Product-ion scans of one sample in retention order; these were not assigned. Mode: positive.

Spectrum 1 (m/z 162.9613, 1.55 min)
top:
144.988
high:
114.985, 123.991
mid:
105.981
low:
97.964, 97.996, 102.932, 104.979, 113.988, 114.964, 116.911, 116.969, 121.974, 122.993, 125.025, 128.014, 128.950, 133.049, 133.069, 134.920, 134.978, 137.977, 139.980, 141.979, 143.990, 144.069, 146.003, 148.020, 149.943, 150.956, 152.000, 152.929, 152.996, 153.995, 160.971, 161.098

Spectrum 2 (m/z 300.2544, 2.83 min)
top:
223.093, 240.988, 257.249
high:
122.059, 162.973, 167.016, 175.036, 179.957, 180.101, 190.077, 196.208, 197.068, 199.000, 201.162, 211.125, 219.097, 220.955, 227.064, 227.193, 228.036, 229.056, 232.051, 237.156, 239.232, 239.263, 248.967, 263.737, 264.063, 265.203, 267.193, 283.180, 284.289, 285.105, 286.683, 298.132, 298.305

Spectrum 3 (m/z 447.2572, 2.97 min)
top:
123.086, 161.075, 169.109, 181.123, 183.208, 208.060, 227.037, 228.065, 231.061, 237.145, 260.143, 283.163, 308.170, 330.176, 339.208, 369.255, 371.142, 372.847, 381.076, 387.028, 389.899, 415.052, 428.197, 429.226, 431.125, 445.201, 445.269
high:
135.041, 148.076, 177.083, 212.066, 274.115, 278.152, 315.159, 336.122, 405.118

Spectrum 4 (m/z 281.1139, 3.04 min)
top:
239.086
high:
128.064, 134.980, 163.089, 168.065, 176.089, 179.101, 185.092, 189.083, 190.099, 224.099, 241.136, 249.118, 263.219, 273.071, 279.118
mid:
123.042, 131.085, 147.104, 149.025, 162.092, 164.069, 171.081, 171.131, 177.107, 180.990, 192.072, 219.137, 233.068, 233.156, 234.077, 235.134, 235.208, 239.054, 263.102, 279.069

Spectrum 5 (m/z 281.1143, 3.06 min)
top:
223.093, 239.090
high:
193.081, 279.152
mid:
47.929, 60.947, 103.052, 105.066, 115.076, 122.985, 123.040, 134.041, 151.033, 160.039, 165.016, 165.089, 167.109, 171.076, 172.068, 174.989, 177.916, 180.987, 183.068, 183.116, 204.934, 221.151, 223.126, 223.147, 227.055, 235.212, 245.797, 246.059, 249.120, 263.128, 265.129, 279.110

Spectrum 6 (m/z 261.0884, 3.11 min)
top:
171.065, 199.095
high:
143.035
mid:
97.027, 144.035, 172.065, 184.063, 215.060, 259.112
low:
104.969, 109.104, 118.894, 121.065, 125.023, 137.099, 143.070, 147.116, 159.112, 164.071, 167.073, 167.109, 169.116, 174.957, 175.118, 185.038, 203.114, 207.179, 214.113, 221.041, 222.005, 225.158, 241.024, 243.064, 245.118, 245.163, 246.189

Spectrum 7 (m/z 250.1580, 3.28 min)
top:
163.116
high:
115.998, 123.079, 125.088, 131.078, 135.075, 135.113, 164.115, 167.109, 169.069, 171.146, 173.094, 184.027, 184.073, 185.092, 191.058, 191.100, 201.069, 202.990, 203.061, 205.120, 218.051, 230.111, 233.152, 248.108
mid:
115.112, 126.946, 136.120, 140.108, 150.098, 152.875, 161.130, 169.893, 175.042, 203.177, 214.790

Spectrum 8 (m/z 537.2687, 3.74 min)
top:
281.171
mid:
207.098, 282.177
low:
76.024, 121.076, 161.130, 175.070, 181.080, 183.070, 195.098, 205.091, 211.064, 221.014, 229.083, 264.076, 264.161, 273.050, 279.151, 281.267, 293.083, 299.092, 303.160, 308.059, 315.137, 387.159, 421.174, 476.183, 535.269

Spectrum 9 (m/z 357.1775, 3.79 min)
top:
207.095, 281.172
high:
355.279
mid:
121.060, 208.100, 211.061, 215.060, 261.151, 279.125, 282.174, 355.127
low:
95.009, 105.071, 122.035, 135.116, 145.095, 166.101, 168.090, 171.133, 196.878, 197.076, 200.133, 229.079, 233.182, 245.188, 247.097, 248.132, 280.133, 289.051, 297.140, 298.882, 309.170, 315.108, 319.148, 355.180, 355.225

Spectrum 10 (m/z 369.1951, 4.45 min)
top:
293.207
high:
195.101
mid:
288.691, 291.160, 294.211
low:
131.975, 134.980, 145.110, 147.114, 171.021, 178.979, 181.080, 194.086, 196.096, 207.130, 209.048, 209.080, 209.123, 214.921, 243.092, 267.063, 267.105, 268.075, 275.199, 285.283, 288.850, 291.189, 306.141, 308.129, 309.136, 309.167, 313.162, 326.148, 327.177, 345.189, 367.196

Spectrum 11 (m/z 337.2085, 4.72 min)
top:
319.233
high:
112.094, 124.086, 125.935, 130.085, 138.963, 140.959, 142.951, 156.088, 185.119, 212.918, 248.898, 258.274, 259.177, 262.910, 275.206, 281.160, 289.073, 296.031, 299.159, 315.141, 319.974, 320.138, 333.223, 334.161, 334.197, 335.224

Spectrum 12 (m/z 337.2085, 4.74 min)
top:
235.131, 291.191, 335.223
high:
135.082, 136.955, 140.957, 153.126, 154.123, 165.128, 181.163, 195.098, 195.189, 197.985, 214.918, 219.039, 227.058, 230.077, 239.094, 252.917, 257.115, 257.974, 259.094, 260.948, 263.162, 273.189, 278.218, 281.167, 294.137, 295.069, 302.108, 303.230, 304.305, 318.793, 319.216, 321.239, 335.184

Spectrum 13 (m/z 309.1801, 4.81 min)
top:
235.130
high:
121.061
mid:
194.128, 207.101, 236.132, 291.191
low:
107.082, 133.100, 135.079, 141.080, 145.103, 149.090, 159.113, 174.939, 183.141, 208.099, 211.148, 211.975, 212.146, 212.866, 221.117, 225.062, 226.953, 233.180, 235.910, 237.142, 237.904, 248.899, 249.145, 250.215, 263.165, 268.227, 275.199, 293.213, 293.240, 307.116

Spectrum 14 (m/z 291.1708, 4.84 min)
top:
160.135, 289.156
high:
233.088, 248.970, 273.221
mid:
137.127, 142.129, 146.114, 149.019, 149.092, 151.108, 156.987, 183.094, 213.116, 213.217, 224.886, 229.967, 248.013, 251.195, 275.959, 276.147, 289.126, 289.211, 289.297

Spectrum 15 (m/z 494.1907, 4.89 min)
top:
292.071, 348.098
high:
161.060, 179.075, 200.001, 211.062, 221.034, 244.094, 256.093, 272.127, 295.203, 307.095, 308.093, 309.092, 323.145, 349.105, 350.095, 361.154, 363.119, 444.184, 462.192, 476.214, 478.218, 492.246
mid:
166.014, 169.054, 227.049, 258.108, 270.110, 279.055, 281.097, 340.091, 341.083, 355.893, 413.265, 446.190

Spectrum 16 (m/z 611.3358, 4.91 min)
top:
211.063
high:
229.075, 307.160, 325.168
mid:
180.823, 181.053, 186.098, 230.076, 232.087, 247.082, 257.109, 316.085, 326.164, 343.181, 345.193, 468.288, 479.261, 501.248
low:
105.858, 139.040, 165.062, 225.087, 229.102, 231.087, 238.089, 239.093, 243.083, 273.110, 285.031, 305.143, 327.170, 340.124, 367.066, 385.173, 495.230, 499.234

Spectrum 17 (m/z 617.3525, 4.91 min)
top:
331.184
high:
332.188
mid:
58.061, 159.878, 173.068, 188.082, 217.085, 243.096, 267.063, 299.103, 309.201, 313.174, 315.169, 329.158, 481.248
low:
103.983, 123.042, 145.024, 193.979, 202.089, 215.052, 233.072, 234.156, 249.187, 287.081, 291.196, 314.182, 333.192, 334.206, 346.277, 348.162, 444.256, 459.228, 500.252, 503.279, 516.187

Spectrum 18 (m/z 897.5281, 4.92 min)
top:
211.063, 307.157, 325.167, 611.383
high:
229.075, 247.084, 343.178
mid:
150.168, 189.866, 212.068, 217.080, 225.079, 231.082, 239.096, 261.093, 308.165, 313.177, 323.157, 326.171, 331.186, 344.182, 383.174, 479.267, 501.245, 612.389, 613.386, 617.392
low:
199.070, 211.097, 296.173, 337.169, 341.175, 342.173, 480.269, 512.068, 575.361

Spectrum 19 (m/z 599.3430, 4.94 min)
top:
309.202, 310.206
high:
313.178
mid:
149.092, 150.094, 190.127, 195.100, 211.061, 311.208, 331.179
low:
166.099, 173.052, 185.087, 193.168, 200.928, 207.092, 208.098, 221.112, 222.118, 224.126, 243.213, 251.044, 256.939, 292.195, 296.185, 312.223, 313.231, 314.182, 315.070, 319.188, 332.199, 336.241, 447.276, 447.537, 448.215, 484.243

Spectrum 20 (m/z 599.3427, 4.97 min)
top:
309.203
high:
310.207, 313.173
mid:
149.092, 311.207
low:
150.096, 165.085, 166.099, 207.095, 208.102, 291.189, 292.200, 307.155, 310.102, 312.207, 314.177, 331.186, 333.211

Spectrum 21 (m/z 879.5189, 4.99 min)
top:
307.157, 325.169, 593.371
high:
313.174, 343.180, 479.268
mid:
211.062, 308.160, 309.174, 326.169, 344.184, 480.263, 575.362, 594.376, 595.387, 597.352, 599.378
low:
195.081, 199.115, 213.095, 227.070, 247.099, 292.183, 293.182, 302.319, 309.198, 313.229, 327.174, 329.168, 331.186, 368.199, 463.333, 478.740, 494.221, 576.364, 596.391

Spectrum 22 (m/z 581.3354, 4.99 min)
top:
291.191, 292.195
mid:
293.200, 309.204, 310.206, 313.174
low:
129.885, 133.102, 149.092, 157.101, 166.091, 185.092, 207.099, 211.066, 213.089, 247.208, 251.198, 275.163, 275.199, 293.131, 293.737, 294.202, 295.223, 306.127, 311.209, 312.145, 314.182, 319.238, 321.161, 325.163, 341.154, 343.185, 529.304, 560.395, 561.370, 562.380

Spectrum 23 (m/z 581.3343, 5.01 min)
top:
291.192
high:
292.193
mid:
293.197, 309.202, 310.204, 313.175
low:
139.103, 149.093, 195.097, 202.007, 207.095, 208.106, 211.065, 213.089, 241.070, 243.076, 243.120, 247.086, 257.044, 261.218, 292.127, 295.158, 297.206, 307.153, 311.214, 311.252, 312.215, 315.189, 316.219, 324.271, 349.193, 377.231, 458.715, 560.380, 562.367, 577.387

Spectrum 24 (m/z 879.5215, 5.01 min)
top:
307.158, 325.168, 593.371
high:
308.169, 313.172, 326.167, 343.176, 479.263, 575.359, 594.377
mid:
179.053, 202.224, 216.885, 240.184, 291.176, 309.193, 343.121, 344.175, 348.101, 368.201, 408.222, 442.218, 464.286, 477.870, 480.279, 481.269, 530.206, 576.368, 597.343, 597.519, 599.183, 599.381, 612.389
low:
165.080, 213.098, 481.321

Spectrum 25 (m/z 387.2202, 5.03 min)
top:
309.203
high:
207.098
mid:
310.203, 327.228
low:
128.081, 155.936, 207.913, 208.100, 291.189, 292.191, 313.170, 325.168, 344.196

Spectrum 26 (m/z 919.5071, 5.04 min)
top:
307.167, 405.152, 633.365
high:
211.062, 217.076, 233.049, 247.146, 249.038, 251.062, 268.065, 309.141, 316.155, 331.180, 343.152, 347.166, 404.148, 417.152, 431.951, 457.166, 501.258, 502.229, 511.207, 513.245, 535.231, 560.339, 566.948, 613.324, 614.331, 615.348, 626.793, 630.321, 637.340, 644.747, 677.974, 793.031, 804.454

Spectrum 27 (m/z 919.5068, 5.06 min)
top:
313.174, 633.361, 639.384
high:
329.139, 367.179, 405.153, 501.244, 513.257, 597.343, 615.355, 634.360, 635.367, 789.981
mid:
130.985, 171.029, 191.036, 199.034, 229.081, 269.067, 302.738, 308.171, 331.076, 341.152, 343.129, 347.126, 353.240, 371.221, 406.165, 426.143, 479.254, 580.333, 612.316, 631.336, 694.264, 790.991, 914.074

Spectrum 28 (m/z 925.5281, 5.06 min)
top:
639.382
high:
313.174, 640.387, 922.015, 923.011
mid:
131.010, 217.079, 229.082, 307.164, 331.186, 332.191, 337.176, 353.168, 366.197, 371.176, 411.171, 635.363, 637.341, 641.396, 677.975
low:
195.095, 200.080, 211.064, 240.058, 289.117, 321.928, 343.926, 353.207, 367.039, 521.236, 557.131, 617.364, 634.363, 643.041, 644.441, 779.428

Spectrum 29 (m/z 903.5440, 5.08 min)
top:
331.185
high:
229.080, 313.173, 617.401, 618.401
mid:
211.062, 217.083, 332.189, 333.191, 621.375
low:
183.048, 192.077, 212.062, 218.080, 230.082, 247.078, 307.155, 308.161, 309.202, 314.176, 327.170, 328.820, 329.167, 344.180, 367.180, 387.022, 455.058, 480.259, 481.267, 495.226, 502.250, 526.177, 611.394, 613.383, 616.389, 619.406

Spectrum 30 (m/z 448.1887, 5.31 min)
top:
250.178
high:
221.034
mid:
222.038, 223.031, 251.181
low:
252.187, 341.205, 369.237, 387.248, 401.230, 429.262, 430.261

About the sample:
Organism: Cyanobacteria
Acquired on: maXis
Preparation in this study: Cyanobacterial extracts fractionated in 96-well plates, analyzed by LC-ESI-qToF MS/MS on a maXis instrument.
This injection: method: LC-ESI-qToF MS/MS, maXis
Title: Cyanobacteria
